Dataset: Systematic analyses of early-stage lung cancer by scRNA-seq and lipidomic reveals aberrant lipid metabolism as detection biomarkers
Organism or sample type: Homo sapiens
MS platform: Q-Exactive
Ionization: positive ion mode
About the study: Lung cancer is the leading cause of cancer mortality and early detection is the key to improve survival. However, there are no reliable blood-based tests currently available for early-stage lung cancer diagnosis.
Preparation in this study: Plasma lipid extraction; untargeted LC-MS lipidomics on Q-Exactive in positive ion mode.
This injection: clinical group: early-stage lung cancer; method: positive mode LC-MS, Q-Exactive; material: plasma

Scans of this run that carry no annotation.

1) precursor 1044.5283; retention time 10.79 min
184.0741; 100% | 86.0974; 30% | 1044.5260; 28% | 125.0004; 12% | 198.0898; 8% | 986.4941; 6% | 91.9296; 5% | 185.0775; 4%

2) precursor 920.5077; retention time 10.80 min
184.0741; 100% | 86.0973; 20% | 125.0005; 12% | 920.5036; 8% | 185.0777; 5%

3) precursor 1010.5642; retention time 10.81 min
184.0741; 100% | 86.0973; 24% | 125.0005; 14% | 1010.5681; 11% | 185.0776; 6%

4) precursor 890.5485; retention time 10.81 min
184.0741; 100% | 86.0973; 19% | 125.0003; 10% | 890.5479; 10% | 185.0773; 7%

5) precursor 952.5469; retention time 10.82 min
184.0741; 100% | 894.4978; 21% | 86.0973; 21% | 125.0005; 11% | 895.5052; 6% | 91.9312; 5% | 185.0774; 4%

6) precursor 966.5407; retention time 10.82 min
184.0741; 100% | 86.0973; 19% | 966.5413; 13% | 125.0005; 12% | 185.0769; 6%

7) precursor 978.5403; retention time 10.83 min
184.0741; 100% | 86.0973; 28% | 125.0005; 14% | 978.5410; 12% | 920.5046; 6% | 198.0893; 5% | 185.0778; 4% | 942.5559; 4%

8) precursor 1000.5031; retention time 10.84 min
184.0742; 100% | 86.0974; 24% | 1000.4965; 11% | 125.0004; 11% | 91.9313; 7% | 185.0781; 4%

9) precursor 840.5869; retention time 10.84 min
184.0742; 100% | 86.0974; 16% | 125.0004; 13% | 185.0774; 7% | 840.5857; 5% | 91.9302; 4% | 60.0817; 4% | 731.5505; 3%

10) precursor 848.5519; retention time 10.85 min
184.0741; 100% | 86.0974; 21% | 125.0005; 10% | 848.5523; 10% | 146.9823; 5% | 60.0818; 4%

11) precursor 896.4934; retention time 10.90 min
184.0741; 100% | 86.0974; 18% | 896.4961; 12% | 125.0005; 11% | 185.0775; 6%

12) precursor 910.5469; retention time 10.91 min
184.0741; 100% | 86.0973; 22% | 910.5463; 14% | 125.0004; 12% | 185.0780; 4% | 91.9315; 3%

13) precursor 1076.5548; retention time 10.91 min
184.0742; 100% | 1076.5551; 23% | 86.0973; 21% | 125.0006; 12% | 185.0772; 5%

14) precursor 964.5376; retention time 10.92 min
184.0742; 100% | 86.0974; 26% | 964.5382; 17% | 125.0006; 17% | 185.0777; 5%

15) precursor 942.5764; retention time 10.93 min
184.0741; 100% | 86.0973; 24% | 125.0005; 14% | 906.6075; 4% | 185.0778; 3%

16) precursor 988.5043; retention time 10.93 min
184.0741; 100% | 86.0974; 22% | 988.4984; 16% | 125.0004; 12% | 185.0777; 6% | 91.9319; 3%

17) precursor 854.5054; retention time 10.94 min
184.0742; 100% | 86.0974; 20% | 125.0004; 14% | 185.0777; 10% | 60.0816; 4% | 146.9821; 4% | 91.9288; 3%

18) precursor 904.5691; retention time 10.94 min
184.0742; 100% | 86.0973; 17% | 125.0008; 11% | 185.0768; 4%

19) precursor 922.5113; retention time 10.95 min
184.0740; 100% | 86.0973; 20% | 125.0004; 11% | 922.5079; 9% | 185.0775; 6%

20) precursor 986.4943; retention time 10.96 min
184.0741; 100% | 86.0973; 23% | 986.4988; 16% | 125.0004; 15% | 185.0774; 5% | 91.9314; 5% | 918.4788; 4% | 146.9824; 3%

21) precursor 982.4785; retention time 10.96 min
184.0742; 100% | 86.0973; 27% | 982.4880; 22% | 125.0003; 14% | 185.0785; 6% | 198.0899; 4% | 71.0738; 3%

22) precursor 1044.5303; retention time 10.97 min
184.0741; 100% | 86.0973; 30% | 1044.5245; 29% | 125.0005; 15% | 198.0901; 9% | 986.4879; 7%

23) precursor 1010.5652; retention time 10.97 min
184.0741; 100% | 86.0973; 21% | 125.0005; 13% | 1010.5728; 13% | 185.0777; 6% | 198.0898; 3%

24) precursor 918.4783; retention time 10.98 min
184.0741; 100% | 86.0973; 39% | 918.4708; 28% | 146.9823; 25% | 625.4817; 18% | 125.0003; 13% | 626.4857; 8% | 91.9305; 7% | 859.4097; 7% | 185.0776; 5% | 71.0738; 4%

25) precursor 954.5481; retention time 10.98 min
184.0742; 100% | 896.4951; 22% | 86.0974; 17% | 125.0005; 11% | 897.4974; 8% | 185.0782; 6% | 895.5035; 4%

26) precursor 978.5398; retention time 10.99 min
184.0741; 100% | 86.0973; 23% | 978.5435; 13% | 125.0005; 13% | 185.0777; 5% | 198.0892; 5% | 920.5073; 3% | 942.5546; 3% | 71.0738; 3%

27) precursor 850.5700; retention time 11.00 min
184.0741; 100% | 86.0973; 20% | 125.0005; 11% | 850.5752; 7% | 185.0776; 5% | 60.0818; 4%

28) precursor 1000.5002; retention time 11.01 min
184.0741; 100% | 86.0974; 24% | 1000.5046; 15% | 125.0005; 10% | 942.5714; 6% | 185.0774; 4%

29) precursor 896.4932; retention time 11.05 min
184.0741; 100% | 86.0973; 18% | 896.4954; 12% | 125.0004; 11% | 185.0775; 6%

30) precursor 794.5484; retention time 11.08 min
184.0741; 100% | 86.0973; 22% | 794.5488; 19% | 125.0005; 12% | 185.0778; 5% | 60.0818; 4%

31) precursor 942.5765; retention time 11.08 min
184.0740; 100% | 86.0973; 22% | 125.0005; 12% | 942.5892; 10%

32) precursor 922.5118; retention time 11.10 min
184.0741; 100% | 86.0973; 22% | 125.0005; 12% | 922.5097; 9% | 185.0779; 7%

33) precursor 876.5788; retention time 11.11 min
184.0742; 100% | 86.0974; 21% | 125.0004; 11% | 185.0776; 7% | 91.9308; 3%

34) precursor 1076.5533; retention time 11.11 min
184.0741; 100% | 86.0974; 26% | 1076.5538; 25% | 125.0005; 16% | 185.0775; 7% | 91.9311; 5%

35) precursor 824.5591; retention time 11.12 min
184.0741; 100% | 86.0973; 18% | 824.5607; 11% | 125.0005; 10% | 60.0818; 4% | 185.0775; 3%

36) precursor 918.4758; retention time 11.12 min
184.0741; 100% | 86.0973; 28% | 146.9823; 13% | 918.4690; 11% | 125.0005; 10% | 625.4833; 9% | 626.4845; 5% | 859.4011; 4% | 71.0739; 4% | 185.0775; 3%

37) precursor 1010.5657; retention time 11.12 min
184.0741; 100% | 86.0973; 22% | 125.0004; 13% | 1010.5795; 11% | 185.0778; 5% | 974.5863; 3%

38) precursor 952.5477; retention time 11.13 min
184.0741; 100% | 894.4960; 24% | 86.0973; 19% | 125.0004; 12% | 895.4999; 9% | 185.0775; 3%

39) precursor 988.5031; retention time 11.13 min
184.0741; 100% | 86.0973; 23% | 988.4959; 16% | 125.0004; 15% | 185.0778; 6% | 91.9300; 4%

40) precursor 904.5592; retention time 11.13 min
184.0741; 100% | 86.0973; 21% | 125.0004; 13% | 904.5696; 12% | 91.9307; 7% | 185.0782; 5%

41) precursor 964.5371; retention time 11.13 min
184.0741; 100% | 86.0973; 29% | 964.5427; 19% | 125.0006; 12% | 91.9315; 10% | 709.5347; 6% | 146.9821; 5% | 828.5469; 4%

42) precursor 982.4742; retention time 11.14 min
184.0741; 100% | 86.0973; 24% | 125.0004; 14% | 185.0779; 8%

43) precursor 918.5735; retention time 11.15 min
184.0741; 100% | 86.0973; 26% | 125.0004; 12% | 146.9822; 8% | 918.5758; 8% | 625.4825; 5% | 198.0898; 4% | 185.0778; 3% | 859.4022; 3%

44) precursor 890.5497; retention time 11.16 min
184.0741; 100% | 86.0973; 21% | 125.0006; 10% | 185.0776; 8% | 890.5537; 7% | 91.9301; 4% | 613.5196; 4%

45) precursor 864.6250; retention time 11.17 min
184.0741; 100% | 86.0973; 19% | 806.5717; 14% | 125.0005; 9% | 807.5748; 4% | 185.0780; 3% | 60.0817; 3%

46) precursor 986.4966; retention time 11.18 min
184.0741; 100% | 86.0973; 32% | 986.4971; 19% | 125.0004; 15% | 918.4760; 6% | 146.9822; 5% | 185.0774; 5% | 625.4794; 4% | 71.0737; 3%

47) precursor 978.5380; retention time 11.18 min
184.0741; 100% | 86.0974; 21% | 125.0004; 13% | 978.5469; 10% | 920.5815; 8% | 185.0778; 5% | 198.0904; 4%

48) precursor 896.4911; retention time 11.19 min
184.0740; 100% | 86.0973; 19% | 896.4952; 12% | 125.0004; 12% | 185.0775; 5%

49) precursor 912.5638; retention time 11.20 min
184.0740; 100% | 86.0973; 24% | 125.0004; 13% | 912.5598; 9% | 91.9305; 8% | 185.0779; 5%

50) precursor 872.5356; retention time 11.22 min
184.0741; 100% | 86.0973; 20% | 872.5388; 15% | 125.0006; 9% | 146.9824; 6% | 185.0775; 4%

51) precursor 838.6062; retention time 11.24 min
184.0741; 100% | 86.0973; 16% | 780.5564; 14% | 125.0004; 9% | 781.5600; 5% | 60.0818; 3%

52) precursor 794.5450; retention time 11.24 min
184.0741; 100% | 86.0973; 24% | 794.5495; 17% | 125.0005; 10% | 198.0901; 6% | 185.0778; 4% | 60.0818; 4% | 91.9321; 3%

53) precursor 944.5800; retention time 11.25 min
184.0741; 100% | 86.0974; 22% | 125.0005; 11% | 944.5867; 8% | 185.0778; 4%

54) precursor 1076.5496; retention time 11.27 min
184.0741; 100% | 1076.5537; 27% | 86.0974; 26% | 125.0005; 17% | 91.9295; 6% | 185.0777; 6% | 98.9849; 3%

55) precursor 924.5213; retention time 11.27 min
184.0741; 100% | 86.0974; 23% | 125.0005; 11% | 185.0778; 8% | 924.5322; 7%

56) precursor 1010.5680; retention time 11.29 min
184.0741; 100% | 86.0973; 22% | 125.0005; 14% | 1010.5814; 12% | 185.0777; 5% | 974.5955; 4%

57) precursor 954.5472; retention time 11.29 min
184.0741; 100% | 896.4954; 22% | 86.0973; 20% | 125.0007; 10% | 897.4954; 6% | 185.0778; 5% | 895.4997; 4%

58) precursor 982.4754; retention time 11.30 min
184.0742; 100% | 86.0974; 23% | 125.0005; 13% | 185.0777; 6% | 924.5015; 3% | 91.9292; 3%

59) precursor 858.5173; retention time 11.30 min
184.0741; 100% | 86.0974; 20% | 125.0008; 13% | 185.0777; 6% | 858.5074; 6%

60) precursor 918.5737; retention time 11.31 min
184.0741; 100% | 86.0974; 20% | 125.0005; 10% | 185.0777; 3%

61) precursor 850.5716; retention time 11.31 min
184.0742; 100% | 86.0973; 19% | 125.0005; 11% | 850.5735; 9% | 185.0778; 5% | 60.0818; 4%

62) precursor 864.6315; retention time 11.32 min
184.0741; 100% | 86.0973; 17% | 806.5713; 11% | 125.0004; 9% | 185.0785; 4% | 807.5714; 4% | 60.0817; 3%

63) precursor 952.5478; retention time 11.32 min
184.0741; 100% | 86.0973; 24% | 894.4957; 22% | 125.0004; 12% | 895.5037; 7% | 185.0772; 4%

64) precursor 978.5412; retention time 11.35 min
184.0741; 100% | 86.0974; 22% | 125.0004; 12% | 920.5778; 9% | 978.5470; 9% | 185.0777; 6% | 921.5897; 4% | 91.9297; 4% | 919.5794; 3% | 198.0898; 3%

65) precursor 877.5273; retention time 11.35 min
184.0740; 100% | 86.0973; 18% | 125.0004; 10% | 185.0775; 7%

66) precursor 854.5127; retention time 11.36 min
184.0741; 100% | 86.0973; 21% | 125.0005; 11% | 185.0774; 9%

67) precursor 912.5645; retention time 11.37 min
184.0741; 100% | 86.0973; 21% | 125.0005; 10% | 912.5621; 7% | 185.0773; 5%

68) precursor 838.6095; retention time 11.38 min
184.0741; 100% | 86.0974; 16% | 780.5555; 14% | 125.0004; 9% | 781.5598; 4% | 60.0818; 3%

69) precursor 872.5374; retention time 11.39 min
184.0741; 100% | 86.0973; 20% | 872.5413; 11% | 125.0005; 10% | 146.9820; 4% | 185.0772; 3%

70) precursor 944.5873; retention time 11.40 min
184.0741; 100% | 86.0974; 18% | 944.5929; 15% | 125.0005; 10% | 185.0779; 4%

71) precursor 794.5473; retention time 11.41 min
184.0741; 100% | 86.0973; 24% | 794.5468; 21% | 125.0004; 12% | 198.0901; 6% | 185.0778; 5% | 60.0818; 4% | 91.9287; 3%

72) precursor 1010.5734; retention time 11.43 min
184.0742; 100% | 86.0974; 20% | 1010.5804; 14% | 125.0005; 12% | 185.0777; 4%

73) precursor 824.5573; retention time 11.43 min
184.0741; 100% | 86.0973; 19% | 824.5679; 10% | 125.0005; 9% | 91.9324; 4% | 60.0818; 4%

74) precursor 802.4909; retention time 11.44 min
184.0741; 100% | 86.0973; 26% | 125.0005; 11% | 146.9822; 11% | 619.4701; 5% | 60.0818; 4%
